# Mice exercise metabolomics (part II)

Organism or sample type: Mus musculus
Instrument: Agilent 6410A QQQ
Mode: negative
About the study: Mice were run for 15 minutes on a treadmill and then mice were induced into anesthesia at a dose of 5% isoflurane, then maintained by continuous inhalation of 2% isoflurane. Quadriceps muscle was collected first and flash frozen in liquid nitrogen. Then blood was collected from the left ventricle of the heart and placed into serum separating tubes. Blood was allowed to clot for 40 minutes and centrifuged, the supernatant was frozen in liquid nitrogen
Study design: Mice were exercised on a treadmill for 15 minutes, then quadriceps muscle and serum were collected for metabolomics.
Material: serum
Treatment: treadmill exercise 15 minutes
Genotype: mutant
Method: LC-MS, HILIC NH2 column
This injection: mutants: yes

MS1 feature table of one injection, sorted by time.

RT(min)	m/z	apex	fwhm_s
24.55	191.024	1.2e3	13
24.55	276.934	1.1e3	11
24.55	329.926	7.9e2	30
24.55	398.863	7.8e2	10
24.56	982.014	2.7e3	436
24.56	193.061	9.9e2	12
24.58	247.046	3.5e3	14
24.58	297.827	1.2e3	22
24.60	173.962	2.3e3	8
24.60	176.050	1.4e3	31
24.61	314.909	2.1e3	31
24.61	290.911	8.9e2	21
24.63	234.927	2.9e3	11
24.63	332.922	1.8e3	19
24.66	174.960	2.2e3	8
24.66	196.908	1.2e3	15
24.66	162.840	8.9e2	10
24.66	372.972	8.8e2	11
24.66	299.822	8.6e2	21
24.68	287.913	1.9e3	10
24.68	283.268	1.5e3	12
24.68	155.951	1.4e3	11
24.68	248.978	1.2e3	17
24.68	274.886	1.0e3	27
24.70	396.868	3.4e3	132
24.70	255.235	3.2e3	17
24.70	292.895	3.0e3	149
24.70	272.885	1.4e3	18
24.70	230.921	8.9e2	31
24.70	325.023	8.8e2	30
24.70	143.111	8.4e2	21
24.71	395.869	1.3e3	42
24.71	311.913	1.3e3	31
24.71	255.824	1.1e3	12
24.71	257.821	8.8e2	10
24.73	174.957	2.5e3	6
24.73	257.928	1.9e3	14
24.73	162.844	1.0e3	31
24.73	191.022	8.8e2	10
24.73	414.877	8.5e2	28
24.73	380.910	8.2e2	27
24.75	233.927	3.0e3	12
24.75	276.931	1.1e3	6
24.75	397.865	1.1e3	18
24.75	59.017	7.9e2	17
24.76	335.905	2.1e3	25
24.78	249.038	1.4e3	4
24.78	198.956	1.0e3	6
24.80	314.907	1.7e3	6
24.80	155.948	1.3e3	6
24.80	211.934	8.0e2	10
24.81	119.036	2.8e3	121
24.96	198.959	9.6e2	18
24.98	314.908	2.2e3	39
24.98	116.966	1.1e3	16
24.98	370.871	7.9e2	8
25.00	173.964	2.5e3	14
25.00	259.927	1.6e3	10
25.00	191.025	1.2e3	9
25.00	290.910	7.8e2	16
25.01	233.929	3.1e3	22
25.01	176.051	1.5e3	10
25.01	257.825	1.0e3	16
25.01	439.877	8.8e2	6
25.03	136.941	3.6e3	9
25.03	214.919	1.6e3	9
25.03	306.081	1.5e3	38
25.03	325.024	8.7e2	9
25.05	255.829	1.1e3	8
25.05	186.981	9.2e2	5
25.05	331.925	8.7e2	7
25.05	199.808	8.2e2	8
25.06	255.239	2.9e3	9
25.06	197.813	1.5e3	9
25.06	157.127	1.3e3	8
25.06	329.926	9.8e2	9
25.08	335.908	2.1e3	64
25.08	160.849	1.1e3	11
25.08	195.818	9.8e2	15
25.10	234.927	3.0e3	21
25.10	372.975	9.1e2	53
25.11	474.846	1.6e3	85
25.11	272.891	1.1e3	13
25.11	442.876	8.4e2	9
25.13	366.896	1.3e3	14
25.16	332.919	1.7e3	45
25.20	248.978	1.5e3	11
25.20	255.827	1.1e3	9
25.21	274.885	1.1e3	23
25.21	352.864	9.0e2	22
25.21	289.912	8.1e2	36
25.23	283.269	1.5e3	98
25.25	196.907	1.2e3	6
25.25	209.072	1.1e3	10
25.25	395.871	9.0e2	56
25.25	160.844	8.4e2	8
25.26	257.929	2.3e3	43
25.26	287.917	2.1e3	44
25.26	214.919	1.7e3	10
25.26	983.005	1.1e3	10
25.26	230.924	9.4e2	10
25.26	191.022	9.2e2	11
25.26	199.809	8.2e2	10
25.30	136.940	3.5e3	10
25.30	209.938	1.9e3	8
25.30	338.898	1.4e3	9
25.30	194.909	1.1e3	5
25.31	293.896	8.2e2	38
25.33	261.061	1.4e3	39
25.33	194.916	1.1e3	12
25.33	518.852	9.8e2	21
25.33	370.870	9.1e2	23
25.35	366.891	1.2e3	16
25.35	260.924	1.1e3	13
25.35	325.023	8.1e2	38
25.36	272.886	1.4e3	22
25.38	285.103	1.3e3	29
25.38	398.866	8.4e2	58
25.40	234.928	3.2e3	8
25.40	311.915	1.6e3	60
25.40	198.958	1.1e3	21
25.41	196.909	1.2e3	21
25.43	440.876	1.7e3	48
25.45	219.848	9.1e2	9
25.46	534.812	9.5e2	92
25.46	806.991	7.8e2	24
25.46	487.282	7.8e2	26
25.48	330.924	3.2e3	64
25.48	249.041	1.8e3	29
25.48	380.909	9.3e2	27
25.48	255.828	9.2e2	10
25.50	311.911	1.4e3	11
25.50	195.813	1.3e3	18
25.50	260.922	1.2e3	17
25.50	208.075	9.8e2	28
25.51	214.922	1.6e3	13
25.51	880.025	8.1e2	45
25.53	174.958	3.2e3	65
25.53	233.928	3.1e3	50
25.53	261.057	1.1e3	8
25.55	306.079	1.4e3	41
25.55	274.881	1.0e3	10
25.56	314.911	2.5e3	34
25.58	197.811	1.5e3	36
25.58	156.947	1.2e3	9
25.58	366.892	1.2e3	9
25.58	255.826	9.6e2	20
25.58	331.923	9.5e2	47
25.60	397.868	1.1e3	97
25.61	136.941	3.3e3	24
25.61	155.954	1.4e3	23
25.63	276.938	1.1e3	12
25.65	310.906	2.0e3	33
25.65	155.950	1.5e3	54
25.65	261.060	1.3e3	24
25.65	230.921	8.7e2	59
25.65	518.850	8.6e2	9
25.65	299.822	8.3e2	41
25.66	255.240	3.0e3	41
25.66	272.889	1.3e3	7
25.66	248.977	1.2e3	6
25.66	194.912	1.1e3	10
25.68	195.816	1.2e3	28
25.68	414.875	8.5e2	17
25.70	160.844	1.2e3	18
25.70	442.871	8.0e2	36
25.71	414.880	1.0e3	53
25.71	198.964	1.0e3	23
25.73	329.924	8.8e2	12
25.75	338.902	1.6e3	33
25.76	370.873	9.3e2	63
25.78	191.023	1.1e3	34
25.78	186.980	9.1e2	22
25.80	248.980	1.5e3	11
25.80	276.939	1.3e3	7
25.80	442.875	9.5e2	8
25.81	209.940	1.6e3	21
25.81	272.888	1.2e3	10
25.81	255.830	9.2e2	6
25.81	380.909	9.2e2	38
25.83	396.869	3.3e3	66
25.83	330.920	2.9e3	15
25.83	440.877	1.7e3	66
25.83	248.975	1.5e3	12
25.83	59.017	8.1e2	42
25.83	318.891	7.9e2	26
25.85	274.886	1.1e3	33
25.85	211.933	8.8e2	7
25.86	260.926	1.2e3	20
25.88	209.938	1.6e3	17
25.88	285.099	1.2e3	9
25.88	263.056	8.5e2	14
25.88	339.036	8.1e2	12
25.90	214.918	1.7e3	38
25.90	249.043	1.5e3	13
25.90	177.044	1.0e3	57
25.90	414.877	8.2e2	11
25.91	119.033	2.0e3	10
25.91	143.111	7.9e2	16
25.95	313.910	1.4e3	16
